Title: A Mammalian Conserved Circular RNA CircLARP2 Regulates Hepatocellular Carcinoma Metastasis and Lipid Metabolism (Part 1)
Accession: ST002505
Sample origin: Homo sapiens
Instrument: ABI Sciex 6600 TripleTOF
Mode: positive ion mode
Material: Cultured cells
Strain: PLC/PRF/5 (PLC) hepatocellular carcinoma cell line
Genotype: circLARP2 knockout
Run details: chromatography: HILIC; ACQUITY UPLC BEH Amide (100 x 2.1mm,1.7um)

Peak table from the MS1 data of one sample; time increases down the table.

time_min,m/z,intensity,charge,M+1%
13.08,970.7145,2.5e6,1,59
13.08,1426.2372,2.3e6,1,92
13.08,709.6115,2.2e6,1,52
13.08,466.4979,1.5e6,1,34
13.09,264.2682,2.4e7,1,21
13.09,648.6259,1.0e7,1,54
13.09,1647.3531,3.5e6,1,68
13.09,282.2787,3.4e6,1,19
13.09,660.5992,2.2e6,-,-
13.09,1620.3523,2.2e6,-,-
13.09,840.6904,2.0e6,1,32
13.11,744.5882,1.0e7,1,46
13.11,782.6044,6.2e6,-,-
13.11,758.5678,3.0e6,1,51
13.12,902.6988,5.7e6,1,63
13.12,1616.3220,4.8e6,1,95
13.12,1136.8016,3.7e6,-,-
13.12,1321.8710,3.4e6,-,-
13.12,1478.2692,2.6e6,1,113
13.12,1118.7917,2.5e6,1,68
13.12,1263.1757,1.7e6,-,-
13.12,919.6958,1.6e6,-,-
13.12,1595.3377,1.6e6,-,-
13.13,1621.3477,2.3e6,1,100
13.13,1356.9075,2.2e6,1,82
13.14,789.6186,5.5e6,-,-
13.14,1452.2528,3.4e6,1,119
13.14,683.5961,2.4e6,1,51
13.14,734.5654,1.8e6,-,-
13.14,598.5915,1.7e6,1,41
13.16,1361.8635,1.8e7,1,84
13.16,262.2525,1.4e7,1,19
13.16,610.5911,1.2e7,1,44
13.16,506.4715,7.3e6,1,38
13.16,586.5913,6.7e6,1,50
13.16,1314.2001,5.3e6,1,100
13.16,1590.3070,3.5e6,1,90
13.16,684.5685,3.0e6,1,49
13.16,691.6723,2.5e6,1,57
13.16,1137.8053,2.3e6,1,35
13.16,1322.8755,2.3e6,1,44
13.16,918.6938,2.1e6,-,-
13.16,644.6328,1.9e6,1,56
13.16,280.2630,1.8e6,-,-
13.16,274.2735,1.8e6,-,-
13.17,824.6143,7.9e6,1,57
13.17,831.6650,7.3e6,-,-
13.17,622.6117,6.0e6,1,37
13.17,986.7494,4.3e6,1,52
13.17,823.6275,3.3e6,-,-
13.17,968.7379,2.5e6,1,58
13.17,652.6232,2.1e6,1,45
13.17,690.6506,2.1e6,-,-
13.17,794.6057,2.0e6,1,52
13.17,747.7320,1.6e6,1,52
13.18,1008.7310,2.2e6,1,52
13.21,620.5968,2.0e7,1,41
13.21,811.6641,1.5e7,1,51
13.21,584.5757,5.8e6,1,46
13.21,1288.1853,3.1e6,1,106
13.21,896.7000,1.5e6,-,-
13.23,801.6542,2.5e7,-,-
13.23,942.7230,1.3e7,1,53
13.23,618.6174,1.2e7,1,46
13.23,659.5962,5.2e6,-,-
13.23,898.6649,4.1e6,1,60
13.23,848.6815,2.5e6,-,-
13.23,892.6778,2.4e6,-,-
13.23,1262.1695,2.1e6,-,-
13.23,658.5520,1.9e6,1,41
13.23,636.6277,1.5e6,1,34
13.24,982.7150,1.7e7,1,53
13.24,669.5435,3.8e6,-,-
13.24,385.2731,1.9e6,1,26
13.24,600.6077,1.6e6,1,42
13.25,849.6825,2.2e7,1,51
13.25,960.7331,2.0e7,1,58
13.25,1225.8269,3.5e6,1,66
13.25,668.6530,3.5e6,1,48
13.25,1014.7407,2.3e6,1,53
13.26,856.6777,2.3e7,1,56
13.26,846.6720,1.9e7,1,61
13.26,822.6332,1.1e7,-,-
13.26,992.7592,3.2e6,1,64
13.26,796.6182,2.7e6,-,-
13.26,675.5320,1.7e6,1,63
13.26,664.5866,1.7e6,1,46
13.28,770.6041,6.9e6,1,51
13.28,848.6441,4.9e6,-,-
13.28,878.6583,2.3e6,1,71
13.28,841.7170,2.0e6,1,61
13.28,1203.8358,1.8e6,1,78
13.32,830.6623,1.4e7,-,-
13.32,850.6661,1.2e7,1,54
13.32,839.6391,7.1e6,1,56
13.32,833.7098,4.8e6,1,54
13.32,1602.3583,3.8e6,1,87
13.32,764.5925,3.7e6,1,34
13.32,882.6937,3.5e6,1,59
13.32,783.6710,2.0e6,-,-
13.32,1624.3411,1.9e6,1,74
13.32,885.6362,1.6e6,1,57
13.32,872.6496,1.5e6,1,75
13.34,832.6200,4.4e6,1,57
13.35,891.6536,2.4e6,1,53
13.37,1159.8191,1.0e7,1,74
13.37,827.6672,8.3e6,-,-
13.37,657.5422,4.7e6,1,41
13.37,1222.8860,4.0e6,1,85
13.37,631.5265,3.7e6,1,44
13.37,1194.8564,2.8e6,1,85
13.37,658.6484,1.9e6,1,42
13.37,617.5497,1.6e6,1,33
13.38,1162.8184,4.1e6,1,58
13.38,1215.7851,3.7e6,1,69
13.42,622.6123,1.0e7,1,46
13.42,798.6336,5.6e6,1,50
13.42,644.5943,3.6e6,1,57
13.42,782.6048,2.6e6,1,44
13.42,1184.7990,2.2e6,1,78
13.44,901.6764,1.6e6,-,-
13.46,1118.7911,2.4e7,1,70
13.46,596.5967,1.2e7,1,41
13.46,834.6771,1.2e7,1,56
13.46,650.6435,9.0e6,1,53
13.46,812.6967,7.4e6,-,-
13.46,1174.7567,4.8e6,1,64
13.46,956.7383,4.4e6,1,73
13.46,944.7089,4.4e6,1,59
13.46,618.5786,3.9e6,1,43
13.46,614.6225,3.6e6,1,49
13.46,904.7150,2.7e6,1,58
13.46,578.5864,2.5e6,-,-
13.46,653.5471,2.0e6,1,34
13.46,615.5796,1.6e6,-,-
13.46,579.5897,1.5e6,-,-
13.47,593.5972,1.0e7,1,43
13.47,677.5452,5.5e6,1,50
13.47,825.6505,5.2e6,-,-
13.47,655.5652,2.6e6,1,37
13.47,924.7429,1.8e6,1,74
13.47,310.3099,1.8e6,-,-
13.47,831.6971,1.7e6,-,-
13.49,1181.8590,4.3e6,1,61
13.49,1153.8282,2.0e6,1,74
13.49,1226.7678,1.5e6,1,63
13.49,672.5927,1.5e6,1,39
13.50,1363.8778,1.6e6,1,66
13.52,824.6468,9.7e6,-,-
13.52,666.6383,7.8e6,1,44
13.52,874.6649,3.3e6,1,60
13.52,805.6759,2.6e6,-,-
13.53,878.6984,1.6e7,1,60
13.53,808.6618,9.9e6,1,59
13.53,688.6203,6.5e6,1,51
13.53,786.6804,6.1e6,-,-
13.53,606.6176,2.3e6,1,47
13.53,895.6963,2.0e6,-,-
13.53,900.6809,1.9e6,-,-
13.55,832.2392,2.0e7,1,77
13.55,648.6278,1.2e7,1,45
13.55,1290.2005,2.3e6,1,99
13.55,629.5496,1.6e6,1,52
13.55,860.2726,1.5e6,1,84
13.56,598.5911,1.1e7,1,46
13.56,918.6934,7.9e6,1,61
13.56,672.5672,3.4e6,1,53
13.56,640.6224,3.2e6,1,43
13.56,679.5588,1.8e6,1,52
13.58,806.6851,5.9e6,1,52
13.58,250.2526,4.1e6,1,18
13.58,830.6933,2.5e6,-,-
13.58,679.6716,1.8e6,1,49
13.58,815.6361,1.5e6,-,-
13.58,685.5152,1.5e6,1,50
13.59,669.5420,1.0e7,1,50
13.62,630.5786,1.8e7,1,41
13.62,780.5867,5.7e6,1,46
13.62,848.6877,5.6e6,-,-
13.62,847.6836,5.1e6,-,-
13.62,824.6862,3.8e6,-,-
13.62,732.5889,2.9e6,1,36
13.62,644.6324,2.8e6,1,42
13.62,664.5866,2.7e6,-,-
13.62,802.5739,1.9e6,-,-
13.62,601.5160,1.9e6,-,-
13.62,646.6121,1.8e6,1,37
13.64,608.5967,1.1e7,1,45
13.64,679.5854,8.8e6,1,43
13.64,572.5758,5.3e6,1,48
13.64,702.6605,2.9e6,1,52
13.64,670.6096,1.8e6,1,54
13.64,639.5913,1.7e6,-,-
13.65,624.6280,2.1e7,1,41
13.65,836.6365,3.7e6,1,47
13.66,1000.7646,1.2e7,1,62
13.66,668.6540,1.0e7,1,51
13.66,1022.7463,9.1e6,1,62
13.66,982.7541,5.9e6,1,63
13.66,642.6175,4.6e6,1,53
